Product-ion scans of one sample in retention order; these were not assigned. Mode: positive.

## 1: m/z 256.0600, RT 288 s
m/z 165.978, I 4
m/z 167.995, I 2
m/z 194.010, I 100
m/z 195.013, I 13
m/z 196.006, I 10

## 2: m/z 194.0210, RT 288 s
m/z 71.952, I 6
m/z 72.938, I 11
m/z 83.060, I 2
m/z 110.073, I 7
m/z 113.964, I 34
m/z 115.965, I 3
m/z 135.045, I 14
m/z 136.022, I 6
m/z 138.067, I 100
m/z 139.069, I 10
m/z 160.021, I 3
m/z 165.978, I 18
m/z 167.974, I 2

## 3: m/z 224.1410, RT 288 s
m/z 58.065, I 4
m/z 60.079, I 3
m/z 79.055, I 11
m/z 93.070, I 35
m/z 97.969, I 10
m/z 101.950, I 31
m/z 119.051, I 5
m/z 121.065, I 41
m/z 138.972, I 4
m/z 141.959, I 6
m/z 142.976, I 5
m/z 143.957, I 2
m/z 165.056, I 100
m/z 166.058, I 14
m/z 182.961, I 2

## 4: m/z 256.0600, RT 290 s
m/z 106.033, I 3
m/z 136.932, I 37
m/z 165.978, I 6
m/z 174.988, I 3
m/z 177.956, I 3
m/z 194.009, I 100
m/z 195.013, I 10
m/z 196.009, I 9
m/z 230.103, I 2

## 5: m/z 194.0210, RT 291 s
m/z 71.951, I 4
m/z 72.938, I 10
m/z 110.073, I 4
m/z 111.970, I 4
m/z 112.973, I 3
m/z 113.963, I 36
m/z 115.965, I 6
m/z 135.045, I 16
m/z 138.067, I 100
m/z 139.067, I 7

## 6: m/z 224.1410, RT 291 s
m/z 58.065, I 4
m/z 60.081, I 3
m/z 79.053, I 6
m/z 91.055, I 4
m/z 93.070, I 33
m/z 94.074, I 3
m/z 97.969, I 5
m/z 101.950, I 23
m/z 119.050, I 3
m/z 121.066, I 31
m/z 124.115, I 3
m/z 137.964, I 3
m/z 138.975, I 3
m/z 141.961, I 4
m/z 142.977, I 4
m/z 165.055, I 100
m/z 166.060, I 8
m/z 182.962, I 4

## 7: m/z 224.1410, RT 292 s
m/z 58.067, I 5
m/z 60.080, I 2
m/z 79.055, I 8
m/z 93.071, I 41
m/z 94.073, I 3
m/z 97.969, I 3
m/z 99.968, I 2
m/z 101.949, I 21
m/z 119.052, I 4
m/z 121.066, I 37
m/z 122.067, I 3
m/z 137.968, I 4
m/z 138.966, I 3
m/z 141.957, I 7
m/z 142.976, I 5
m/z 165.055, I 100
m/z 166.057, I 8
m/z 167.057, I 3

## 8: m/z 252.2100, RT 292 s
m/z 83.088, I 13
m/z 110.978, I 12
m/z 118.928, I 17
m/z 119.080, I 11
m/z 124.113, I 29
m/z 143.087, I 11
m/z 149.919, I 13
m/z 152.106, I 100
m/z 153.112, I 18
m/z 168.922, I 14
m/z 169.907, I 40
m/z 170.122, I 13
m/z 170.917, I 13
m/z 175.074, I 10
m/z 185.010, I 10
m/z 193.086, I 37
m/z 194.009, I 95
m/z 194.091, I 24

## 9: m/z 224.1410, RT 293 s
m/z 58.065, I 5
m/z 60.082, I 3
m/z 77.038, I 2
m/z 79.054, I 14
m/z 91.055, I 3
m/z 93.070, I 31
m/z 94.079, I 4
m/z 97.971, I 10
m/z 101.950, I 30
m/z 119.049, I 5
m/z 121.066, I 33
m/z 127.080, I 3
m/z 138.972, I 3
m/z 141.958, I 3
m/z 142.976, I 5
m/z 165.055, I 100
m/z 166.058, I 13
m/z 182.964, I 2

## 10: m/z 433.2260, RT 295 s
m/z 89.061, I 2
m/z 111.045, I 12
m/z 155.071, I 100
m/z 156.075, I 7
m/z 158.095, I 3
m/z 173.080, I 31
m/z 174.086, I 5
m/z 217.109, I 34
m/z 261.134, I 3
m/z 345.153, I 5
m/z 389.182, I 37
m/z 390.183, I 9
m/z 419.329, I 2

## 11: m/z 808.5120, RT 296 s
m/z 138.056, I 10
m/z 168.066, I 28
m/z 169.069, I 3
m/z 186.076, I 5
m/z 204.087, I 22
m/z 205.089, I 3
m/z 222.098, I 4
m/z 336.129, I 100
m/z 337.132, I 15
m/z 338.134, I 3
m/z 354.139, I 13
m/z 355.144, I 2
m/z 409.345, I 2
m/z 455.349, I 2

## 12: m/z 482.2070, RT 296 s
m/z 85.028, I 3
m/z 126.056, I 4
m/z 129.056, I 3
m/z 138.056, I 35
m/z 139.058, I 2
m/z 144.067, I 3
m/z 168.066, I 36
m/z 169.068, I 4
m/z 186.076, I 23
m/z 204.087, I 100
m/z 205.091, I 11
m/z 336.131, I 7

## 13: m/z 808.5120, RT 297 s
m/z 138.056, I 12
m/z 168.067, I 25
m/z 186.077, I 5
m/z 204.087, I 23
m/z 205.094, I 2
m/z 222.096, I 4
m/z 336.130, I 100
m/z 337.132, I 15
m/z 338.134, I 3
m/z 354.138, I 15
m/z 355.142, I 2
m/z 409.347, I 3
m/z 437.342, I 2
m/z 455.353, I 3

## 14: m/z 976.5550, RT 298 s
m/z 975.529, I 1
m/z 976.373, I 1
m/z 976.523, I 100
m/z 976.671, I 1
m/z 977.031, I 1

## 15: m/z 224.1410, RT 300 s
m/z 60.080, I 3
m/z 79.054, I 8
m/z 91.056, I 3
m/z 93.069, I 28
m/z 94.069, I 3
m/z 97.968, I 9
m/z 98.965, I 3
m/z 101.950, I 23
m/z 119.051, I 4
m/z 121.066, I 27
m/z 122.068, I 2
m/z 137.962, I 3
m/z 141.958, I 4
m/z 142.980, I 3
m/z 165.055, I 100
m/z 166.059, I 10

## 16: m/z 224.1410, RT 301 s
m/z 58.064, I 4
m/z 60.082, I 6
m/z 77.037, I 3
m/z 79.054, I 9
m/z 91.055, I 3
m/z 93.070, I 28
m/z 94.072, I 3
m/z 97.969, I 9
m/z 99.970, I 2
m/z 101.950, I 18
m/z 119.049, I 3
m/z 121.065, I 30
m/z 137.963, I 3
m/z 141.934, I 4
m/z 142.978, I 2
m/z 165.055, I 100
m/z 166.057, I 13

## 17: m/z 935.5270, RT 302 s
m/z 168.068, I 20
m/z 204.087, I 45
m/z 336.129, I 100
m/z 354.143, I 29

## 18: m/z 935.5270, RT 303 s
m/z 138.057, I 8
m/z 168.066, I 22
m/z 186.076, I 7
m/z 204.087, I 24
m/z 222.095, I 6
m/z 336.129, I 100
m/z 337.137, I 6
m/z 350.146, I 2
m/z 354.140, I 14
m/z 439.359, I 6
m/z 482.188, I 8

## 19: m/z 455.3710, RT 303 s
m/z 135.119, I 12
m/z 139.038, I 25
m/z 187.149, I 11
m/z 191.179, I 100
m/z 192.188, I 18
m/z 201.165, I 42
m/z 202.170, I 12
m/z 203.180, I 19
m/z 205.195, I 22
m/z 217.196, I 19
m/z 219.174, I 28
m/z 220.176, I 11
m/z 247.168, I 53
m/z 248.173, I 9
m/z 409.329, I 12
m/z 409.349, I 11
m/z 437.333, I 10
m/z 437.351, I 21

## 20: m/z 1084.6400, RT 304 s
m/z 138.055, I 8
m/z 168.066, I 22
m/z 186.076, I 6
m/z 204.087, I 71
m/z 205.090, I 6
m/z 222.097, I 14
m/z 314.125, I 3
m/z 336.129, I 100
m/z 337.133, I 14
m/z 350.145, I 8
m/z 354.140, I 40
m/z 355.143, I 8
m/z 368.156, I 3
m/z 439.357, I 5
m/z 482.187, I 49
m/z 483.190, I 11
m/z 500.198, I 8
m/z 938.545, I 4

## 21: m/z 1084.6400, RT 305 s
m/z 138.056, I 8
m/z 168.066, I 22
m/z 186.075, I 5
m/z 204.087, I 72
m/z 205.090, I 6
m/z 222.098, I 14
m/z 336.129, I 100
m/z 337.133, I 16
m/z 350.144, I 10
m/z 354.139, I 45
m/z 355.144, I 6
m/z 368.158, I 3
m/z 439.359, I 4
m/z 482.187, I 56
m/z 483.191, I 12
m/z 484.194, I 3
m/z 500.197, I 7
m/z 938.536, I 3

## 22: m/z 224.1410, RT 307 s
m/z 58.063, I 2
m/z 60.078, I 3
m/z 79.054, I 6
m/z 93.071, I 36
m/z 94.078, I 2
m/z 97.969, I 7
m/z 99.969, I 2
m/z 101.950, I 24
m/z 119.050, I 4
m/z 121.066, I 29
m/z 138.974, I 6
m/z 141.938, I 3
m/z 141.961, I 3
m/z 142.972, I 2
m/z 165.029, I 2
m/z 165.055, I 100
m/z 166.059, I 14
m/z 182.962, I 3

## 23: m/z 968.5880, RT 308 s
m/z 126.054, I 9
m/z 168.066, I 17
m/z 175.148, I 9
m/z 186.079, I 23
m/z 204.088, I 100
m/z 205.088, I 8
m/z 222.099, I 68
m/z 336.133, I 13
m/z 350.140, I 14
m/z 351.147, I 10
m/z 366.140, I 77
m/z 367.139, I 9
m/z 368.154, I 30
m/z 437.326, I 17
m/z 496.200, I 22
m/z 709.752, I 8
m/z 951.402, I 11
m/z 968.585, I 9

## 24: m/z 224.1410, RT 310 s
m/z 58.066, I 3
m/z 79.055, I 9
m/z 93.070, I 39
m/z 94.080, I 2
m/z 97.968, I 8
m/z 101.951, I 27
m/z 119.051, I 5
m/z 121.065, I 23
m/z 137.967, I 5
m/z 141.959, I 6
m/z 165.055, I 100
m/z 166.058, I 9
m/z 182.961, I 4

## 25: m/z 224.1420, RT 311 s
m/z 58.063, I 3
m/z 60.083, I 3
m/z 79.054, I 8
m/z 91.055, I 3
m/z 93.070, I 39
m/z 97.969, I 9
m/z 99.970, I 3
m/z 101.951, I 23
m/z 119.051, I 4
m/z 121.065, I 31
m/z 122.070, I 4
m/z 137.964, I 3
m/z 138.972, I 3
m/z 142.937, I 3
m/z 165.055, I 100
m/z 166.059, I 12
m/z 182.957, I 3
m/z 182.967, I 3

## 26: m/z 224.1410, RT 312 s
m/z 58.065, I 7
m/z 60.080, I 2
m/z 79.055, I 8
m/z 91.055, I 5
m/z 93.070, I 34
m/z 94.075, I 2
m/z 97.970, I 6
m/z 101.950, I 25
m/z 119.049, I 7
m/z 121.065, I 38
m/z 138.966, I 3
m/z 138.978, I 3
m/z 141.936, I 3
m/z 142.977, I 6
m/z 151.069, I 3
m/z 165.056, I 100
m/z 166.061, I 10
m/z 187.131, I 7

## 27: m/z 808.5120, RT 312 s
m/z 138.057, I 9
m/z 168.067, I 30
m/z 169.070, I 3
m/z 186.079, I 5
m/z 204.087, I 21
m/z 222.098, I 4
m/z 336.130, I 100
m/z 337.133, I 15
m/z 338.131, I 3
m/z 354.142, I 15
m/z 455.351, I 3

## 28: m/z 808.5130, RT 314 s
m/z 138.056, I 11
m/z 168.067, I 25
m/z 169.069, I 3
m/z 186.078, I 5
m/z 204.087, I 21
m/z 205.092, I 2
m/z 222.097, I 4
m/z 336.129, I 100
m/z 337.134, I 17
m/z 338.135, I 3
m/z 354.140, I 16
m/z 355.142, I 3
m/z 455.350, I 3

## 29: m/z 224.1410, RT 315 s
m/z 58.065, I 3
m/z 60.083, I 3
m/z 79.055, I 10
m/z 91.053, I 2
m/z 93.070, I 25
m/z 97.968, I 6
m/z 101.950, I 22
m/z 109.102, I 2
m/z 119.051, I 4
m/z 121.065, I 29
m/z 122.068, I 3
m/z 137.964, I 3
m/z 138.972, I 4
m/z 141.960, I 3
m/z 142.978, I 5
m/z 165.055, I 100
m/z 166.055, I 11
m/z 182.961, I 4

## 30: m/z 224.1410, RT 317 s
m/z 58.066, I 3
m/z 60.080, I 2
m/z 79.053, I 3
m/z 91.049, I 3
m/z 93.071, I 41
m/z 97.968, I 5
m/z 99.969, I 2
m/z 101.950, I 26
m/z 109.102, I 4
m/z 111.085, I 3
m/z 119.051, I 4
m/z 121.065, I 31
m/z 138.972, I 5
m/z 142.980, I 2
m/z 165.055, I 100
m/z 166.058, I 13
m/z 182.963, I 3
m/z 210.188, I 2

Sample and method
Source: Camellia sinensis
Sample: material: green tea
Study: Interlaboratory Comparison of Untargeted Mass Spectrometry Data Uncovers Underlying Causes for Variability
